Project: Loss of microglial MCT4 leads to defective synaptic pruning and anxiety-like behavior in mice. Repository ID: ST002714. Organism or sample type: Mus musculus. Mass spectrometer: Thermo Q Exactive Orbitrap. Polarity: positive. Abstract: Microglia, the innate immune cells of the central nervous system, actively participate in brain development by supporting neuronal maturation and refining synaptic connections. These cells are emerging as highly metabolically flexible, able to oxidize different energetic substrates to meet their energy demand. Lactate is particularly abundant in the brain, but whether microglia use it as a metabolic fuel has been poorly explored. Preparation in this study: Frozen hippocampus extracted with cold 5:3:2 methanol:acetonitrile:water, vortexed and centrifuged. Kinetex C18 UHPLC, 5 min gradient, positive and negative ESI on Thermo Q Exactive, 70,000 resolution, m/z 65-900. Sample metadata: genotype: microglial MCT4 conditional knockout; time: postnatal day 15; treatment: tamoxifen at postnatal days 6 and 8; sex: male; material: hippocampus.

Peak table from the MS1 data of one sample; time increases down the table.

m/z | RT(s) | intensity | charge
84.731 | 189 | 2.7e3 | -
122.925 | 190 | 2.6e4 | -
79.990 | 190 | 2.2e4 | -
74.097 | 190 | 1.9e4 | -
381.316 | 190 | 1.9e4 | 1
454.293 | 190 | 4.1e3 | -
101.075 | 190 | 3.9e3 | -
105.042 | 190 | 2.9e5 | -
84.045 | 190 | 5.4e4 | -
125.084 | 190 | 2.8e3 | -
86.097 | 191 | 1.1e4 | -
89.729 | 191 | 2.9e3 | -
151.123 | 191 | 2.5e3 | -
170.091 | 191 | 2.3e3 | -
81.045 | 192 | 1.3e5 | -
140.082 | 192 | 5.4e4 | -
100.063 | 192 | 5.2e4 | -
99.055 | 192 | 4.6e4 | -
85.040 | 192 | 4.4e4 | -
71.061 | 192 | 1.7e4 | -
179.093 | 192 | 1.2e4 | -
98.071 | 192 | 1.0e4 | -
97.076 | 192 | 9.4e3 | -
117.066 | 192 | 6.1e3 | -
138.058 | 192 | 5.5e3 | -
72.045 | 192 | 4.8e3 | -
87.092 | 192 | 3.3e3 | -
385.347 | 192 | 4.0e4 | -
367.336 | 192 | 3.1e4 | 1
643.589 | 192 | 4.1e3 | 1
172.103 | 192 | 3.8e3 | -
81.617 | 192 | 3.7e3 | -
86.950 | 192 | 2.8e3 | -
86.059 | 192 | 2.5e3 | -
104.107 | 193 | 1.1e5 | 1
88.112 | 193 | 1.0e4 | -
83.058 | 193 | 1.4e4 | -
170.097 | 194 | 4.0e5 | -
110.020 | 194 | 5.3e4 | -
84.058 | 194 | 1.5e4 | -
365.321 | 194 | 1.2e4 | 1
106.951 | 194 | 1.2e4 | -
138.058 | 194 | 4.7e3 | -
101.071 | 194 | 6.6e5 | 1
124.087 | 194 | 2.1e5 | -
114.066 | 194 | 8.3e4 | -
116.107 | 194 | 5.5e4 | -
132.077 | 194 | 4.1e4 | 1
102.091 | 194 | 1.8e4 | -
213.147 | 194 | 1.3e4 | -
230.248 | 194 | 5.3e3 | -
105.038 | 194 | 3.2e3 | -
87.398 | 194 | 2.4e3 | -
224.128 | 194 | 2.4e3 | -
171.094 | 194 | 2.4e3 | -
199.181 | 195 | 5.6e3 | -
179.064 | 195 | 3.0e3 | -
125.084 | 195 | 2.3e3 | -
104.107 | 195 | 8.9e4 | -
120.048 | 195 | 5.7e3 | -
226.012 | 195 | 3.0e3 | -
105.042 | 196 | 7.1e5 | -
274.873 | 196 | 1.1e4 | -
138.058 | 196 | 6.5e3 | -
206.886 | 196 | 5.8e3 | -
135.067 | 196 | 5.4e3 | -
110.060 | 196 | 5.3e3 | -
124.923 | 196 | 5.1e3 | -
173.079 | 196 | 5.0e3 | -
354.319 | 196 | 4.2e3 | -
81.988 | 196 | 3.9e3 | -
404.151 | 196 | 3.8e3 | -
86.950 | 196 | 3.8e3 | -
217.105 | 196 | 3.8e3 | -
342.861 | 196 | 3.7e3 | -
426.823 | 196 | 3.0e3 | -
229.137 | 196 | 2.9e3 | -
288.290 | 196 | 2.9e3 | -
86.060 | 196 | 2.5e3 | -
146.981 | 196 | 5.7e5 | -
153.139 | 196 | 1.7e5 | -
114.066 | 196 | 7.2e4 | -
103.955 | 196 | 4.3e4 | -
79.990 | 196 | 4.2e4 | -
122.925 | 196 | 3.7e4 | -
118.086 | 196 | 2.1e4 | 1
105.954 | 196 | 1.8e4 | -
385.179 | 196 | 8.1e3 | -
190.912 | 196 | 5.8e3 | -
176.092 | 196 | 5.3e3 | -
330.337 | 196 | 5.2e3 | -
122.547 | 196 | 4.9e3 | -
480.309 | 196 | 4.8e3 | -
786.506 | 196 | 4.8e3 | 1
90.065 | 196 | 4.1e3 | -
426.205 | 196 | 3.8e3 | -
566.551 | 196 | 3.3e3 | -
84.911 | 196 | 3.3e3 | -
90.055 | 196 | 2.6e3 | -
326.887 | 196 | 2.6e3 | -
87.062 | 196 | 2.5e3 | -
89.729 | 196 | 2.4e3 | -
849.560 | 196 | 2.4e3 | -
87.399 | 196 | 2.3e3 | -
69.045 | 197 | 2.1e5 | -
84.045 | 197 | 7.0e4 | -
74.071 | 197 | 6.1e4 | -
284.295 | 197 | 4.6e4 | 1
74.097 | 197 | 2.8e4 | -
89.069 | 197 | 2.1e4 | -
94.065 | 197 | 4.9e3 | -
146.981 | 198 | 4.4e5 | -
310.311 | 198 | 8.5e4 | 1
103.955 | 198 | 2.8e4 | -
118.123 | 198 | 6.1e3 | -
89.617 | 198 | 2.9e3 | -
588.533 | 198 | 2.5e3 | -
463.332 | 199 | 5.9e3 | 1
110.020 | 199 | 3.6e4 | -
138.058 | 199 | 3.3e3 | -
842.568 | 200 | 2.4e3 | -
87.061 | 200 | 2.3e3 | -
81.045 | 201 | 1.8e5 | -
140.082 | 201 | 5.7e4 | -
100.063 | 201 | 3.7e4 | 1
85.040 | 201 | 3.1e4 | -
95.060 | 201 | 2.4e4 | -
179.093 | 201 | 2.0e4 | -
98.071 | 201 | 1.8e4 | -
71.061 | 201 | 1.6e4 | -
72.068 | 201 | 1.5e4 | -
120.056 | 201 | 7.9e3 | -
117.066 | 201 | 6.4e3 | -
148.087 | 201 | 5.8e3 | -
85.076 | 201 | 5.0e3 | -
75.055 | 201 | 4.9e3 | -
107.060 | 201 | 4.9e3 | -
149.082 | 201 | 3.8e3 | -
112.051 | 201 | 2.4e3 | -
87.055 | 201 | 2.3e3 | -
84.064 | 202 | 5.3e4 | -
84.044 | 202 | 5.2e4 | -
103.955 | 202 | 3.9e4 | -
153.139 | 203 | 1.6e5 | -
80.948 | 203 | 6.2e4 | -
105.954 | 203 | 2.3e4 | -
135.003 | 203 | 2.4e3 | -
406.329 | 203 | 2.3e3 | -
89.069 | 204 | 2.1e4 | -
336.326 | 204 | 1.5e4 | 1
65.019 | 204 | 7.3e3 | -
84.619 | 204 | 5.1e3 | -
136.049 | 204 | 4.2e3 | -
125.084 | 204 | 2.6e3 | -
130.087 | 204 | 2.4e3 | -
818.508 | 204 | 3.0e3 | -
788.523 | 205 | 1.3e4 | -
100.112 | 205 | 8.5e3 | -
359.241 | 205 | 7.9e3 | -
812.521 | 205 | 6.2e3 | -
284.295 | 205 | 5.3e3 | -
530.325 | 205 | 4.3e3 | -
89.617 | 205 | 3.5e3 | -
918.542 | 205 | 2.6e3 | -
519.326 | 205 | 2.3e3 | -
483.076 | 205 | 5.5e4 | 1
467.102 | 205 | 3.1e4 | 1
770.511 | 205 | 1.5e4 | 1
216.923 | 205 | 1.0e4 | -
797.529 | 205 | 8.1e3 | -
184.112 | 205 | 3.7e3 | -
90.065 | 205 | 3.5e3 | -
445.120 | 205 | 3.2e3 | -
820.076 | 205 | 2.7e3 | -
170.089 | 205 | 2.7e3 | -
809.083 | 205 | 2.3e3 | -
148.936 | 206 | 5.2e3 | -
218.920 | 206 | 4.7e3 | -
344.263 | 206 | 3.6e3 | -
153.139 | 207 | 2.1e5 | -
124.087 | 207 | 2.0e5 | -
90.977 | 207 | 1.8e5 | -
104.107 | 207 | 1.1e5 | -
80.948 | 207 | 8.0e4 | -
103.955 | 207 | 7.2e4 | -
84.044 | 207 | 7.0e4 | -
74.071 | 207 | 6.3e4 | -
86.097 | 207 | 5.6e4 | -
122.925 | 207 | 4.4e4 | -
110.020 | 207 | 4.1e4 | -
79.990 | 207 | 3.2e4 | -
102.091 | 207 | 3.1e4 | -
105.954 | 207 | 3.0e4 | -
106.951 | 207 | 1.4e4 | -
796.526 | 207 | 1.2e4 | -
771.576 | 207 | 8.2e3 | -
789.526 | 207 | 7.9e3 | -
146.975 | 207 | 7.5e3 | -
147.978 | 207 | 7.4e3 | -
88.112 | 207 | 6.2e3 | -
84.619 | 207 | 6.0e3 | -
156.042 | 207 | 5.7e3 | -
342.337 | 207 | 5.6e3 | -
118.123 | 207 | 4.9e3 | -
256.152 | 207 | 4.7e3 | -
294.939 | 207 | 4.7e3 | -
375.215 | 207 | 4.6e3 | -
93.057 | 207 | 4.3e3 | -
226.159 | 207 | 3.5e3 | -
87.062 | 207 | 3.3e3 | -
368.353 | 207 | 3.2e3 | -
89.617 | 207 | 3.1e3 | -
385.348 | 207 | 2.9e3 | -
174.938 | 207 | 2.9e3 | -
803.541 | 207 | 2.8e3 | -
548.275 | 207 | 2.8e3 | -
793.496 | 207 | 2.7e3 | -
898.554 | 207 | 2.4e3 | -
151.123 | 208 | 2.7e3 | -
224.989 | 208 | 2.6e3 | -
110.522 | 209 | 4.0e3 | -
836.519 | 209 | 2.3e3 | -
90.977 | 209 | 1.7e5 | 1
84.045 | 209 | 7.0e4 | -
74.071 | 209 | 6.4e4 | -
105.954 | 209 | 3.3e4 | -
86.097 | 209 | 3.2e4 | -
106.040 | 209 | 9.7e3 | -
106.951 | 209 | 8.7e3 | -
94.065 | 209 | 5.8e3 | -
138.058 | 209 | 3.8e3 | -
107.967 | 209 | 3.6e3 | -
81.988 | 209 | 2.9e3 | -
811.507 | 209 | 2.4e3 | -
113.107 | 209 | 2.3e3 | -
145.980 | 210 | 1.4e4 | -
190.912 | 210 | 5.3e3 | -
90.065 | 210 | 2.3e3 | -
242.284 | 210 | 8.8e3 | 1
146.987 | 210 | 4.6e3 | -
121.966 | 210 | 2.7e3 | -
144.977 | 211 | 1.6e4 | -
324.244 | 211 | 1.2e4 | -
101.067 | 211 | 3.2e3 | -
84.911 | 211 | 2.8e3 | -
69.045 | 211 | 1.3e5 | -
83.058 | 211 | 1.1e4 | -
146.976 | 211 | 1.1e4 | -
510.784 | 211 | 2.7e3 | -
397.326 | 211 | 2.4e3 | -
153.139 | 212 | 1.7e5 | -
125.083 | 212 | 2.5e3 | -
391.285 | 213 | 4.1e3 | -
393.298 | 214 | 5.7e4 | 1
371.316 | 214 | 9.0e3 | -
409.272 | 214 | 5.6e3 | -
90.977 | 215 | 1.3e5 | -
74.071 | 215 | 9.1e4 | -
74.097 | 215 | 5.8e4 | -
344.280 | 215 | 5.5e4 | 1
122.925 | 215 | 4.0e4 | -
79.990 | 215 | 3.4e4 | -
206.886 | 215 | 7.0e3 | -
550.629 | 215 | 4.3e3 | -
85.048 | 215 | 3.8e3 | -
94.053 | 215 | 3.3e3 | -
365.321 | 215 | 2.8e3 | -
526.758 | 215 | 2.3e3 | -
153.139 | 215 | 2.4e5 | -
104.107 | 215 | 1.1e5 | 1
103.955 | 215 | 6.4e4 | -
105.954 | 215 | 3.0e4 | -
798.542 | 215 | 2.8e4 | -
274.873 | 215 | 1.3e4 | -
288.290 | 215 | 1.0e4 | 1
844.526 | 215 | 8.9e3 | -
152.022 | 215 | 8.0e3 | -
258.900 | 215 | 7.7e3 | -
772.079 | 215 | 7.3e3 | -
366.374 | 215 | 7.1e3 | -
124.923 | 215 | 6.9e3 | -
155.155 | 215 | 5.1e3 | -
217.105 | 215 | 4.7e3 | -
918.543 | 215 | 4.4e3 | -
115.070 | 215 | 4.4e3 | -
849.561 | 215 | 4.0e3 | -
132.048 | 215 | 4.0e3 | -
87.062 | 215 | 4.0e3 | -
102.034 | 215 | 3.8e3 | -
89.617 | 215 | 3.6e3 | -
342.861 | 215 | 3.5e3 | -
407.756 | 215 | 3.4e3 | -
510.784 | 215 | 3.2e3 | -
426.823 | 215 | 3.2e3 | -
857.586 | 215 | 3.0e3 | -
170.089 | 215 | 2.7e3 | -
292.846 | 215 | 2.7e3 | -
494.810 | 215 | 2.6e3 | -
866.531 | 215 | 2.6e3 | -
111.039 | 215 | 2.3e3 | -
354.286 | 216 | 3.7e3 | -
162.626 | 216 | 3.5e3 | -
89.841 | 216 | 3.2e3 | -
81.045 | 216 | 1.6e5 | -
85.040 | 216 | 7.9e4 | -
100.063 | 216 | 7.3e4 | 1
140.082 | 216 | 6.1e4 | -
99.055 | 216 | 5.9e4 | -
104.107 | 216 | 4.9e4 | 1
179.093 | 216 | 2.0e4 | -
71.061 | 216 | 1.3e4 | -
304.285 | 216 | 9.6e3 | -
98.071 | 216 | 9.3e3 | -
820.526 | 216 | 6.7e3 | -
310.311 | 216 | 6.7e3 | -
107.061 | 216 | 5.6e3 | -
148.087 | 216 | 4.9e3 | -
846.541 | 216 | 4.9e3 | 1
325.247 | 216 | 3.3e3 | -
896.540 | 216 | 3.1e3 | -
149.083 | 216 | 3.1e3 | -
610.185 | 216 | 2.6e3 | -
340.358 | 216 | 2.5e3 | -
760.221 | 216 | 2.5e3 | -
125.084 | 216 | 2.3e3 | -
401.342 | 217 | 1.6e4 | -
809.084 | 217 | 2.9e3 | -
90.977 | 218 | 8.1e4 | -
354.319 | 219 | 5.8e3 | -
758.223 | 219 | 2.8e3 | -
813.523 | 219 | 2.5e3 | -
153.139 | 219 | 1.8e5 | -
105.954 | 219 | 1.5e4 | -
93.057 | 219 | 3.6e3 | -
84.064 | 220 | 6.8e4 | -
773.083 | 220 | 2.4e3 | -
90.977 | 220 | 1.4e5 | -
84.045 | 220 | 7.2e4 | -
74.071 | 220 | 6.3e4 | -
122.925 | 220 | 5.1e4 | -
79.990 | 220 | 4.6e4 | -
206.886 | 220 | 7.6e3 | -
702.215 | 220 | 5.9e3 | -
703.215 | 220 | 5.3e3 | -
152.022 | 220 | 5.0e3 | -
81.988 | 220 | 4.5e3 | -
704.214 | 220 | 4.4e3 | -
358.835 | 220 | 3.6e3 | -
84.911 | 220 | 3.1e3 | -
85.076 | 220 | 2.8e3 | -
111.039 | 220 | 2.8e3 | -
101.075 | 220 | 2.6e3 | -
146.981 | 221 | 6.2e5 | -
153.139 | 221 | 2.4e5 | -
116.107 | 221 | 5.1e4 | 1
274.873 | 221 | 1.3e4 | -
84.057 | 221 | 1.2e4 | -
258.900 | 221 | 8.9e3 | -
190.912 | 221 | 7.9e3 | -
124.923 | 221 | 6.2e3 | -
136.048 | 221 | 4.5e3 | -
821.588 | 221 | 3.0e3 | -
882.502 | 221 | 2.9e3 | -
83.058 | 221 | 1.1e4 | -
89.507 | 221 | 3.0e3 | -
104.107 | 222 | 1.6e5 | 1
338.342 | 222 | 9.5e4 | 1
103.955 | 222 | 4.1e4 | -
74.060 | 222 | 2.6e4 | -
290.847 | 222 | 8.5e3 | -
526.758 | 222 | 2.4e3 | -
107.070 | 222 | 2.3e3 | -
85.040 | 223 | 2.6e4 | -
87.062 | 223 | 3.9e3 | -
367.337 | 223 | 3.1e3 | -
102.068 | 224 | 3.1e3 | -
866.532 | 224 | 4.0e3 | -
410.849 | 224 | 3.6e3 | -
146.988 | 224 | 3.0e3 | -
69.045 | 225 | 3.5e5 | -
90.977 | 225 | 1.6e5 | -
724.528 | 225 | 3.5e4 | 1
750.544 | 225 | 3.3e4 | 1
792.554 | 225 | 3.0e4 | 1
799.545 | 225 | 1.2e4 | -
137.046 | 225 | 1.1e4 | -
791.541 | 225 | 8.6e3 | -
753.561 | 225 | 8.5e3 | -
820.526 | 225 | 8.1e3 | 1
773.529 | 225 | 8.0e3 | -
806.062 | 225 | 5.9e3 | -
795.070 | 225 | 5.5e3 | -
89.617 | 225 | 5.3e3 | -
718.539 | 225 | 3.8e3 | -
779.578 | 225 | 3.5e3 | -
130.050 | 225 | 2.9e3 | -
768.554 | 225 | 2.7e4 | -
746.511 | 225 | 1.6e4 | 1
84.619 | 225 | 1.4e4 | -
814.538 | 225 | 1.3e4 | -
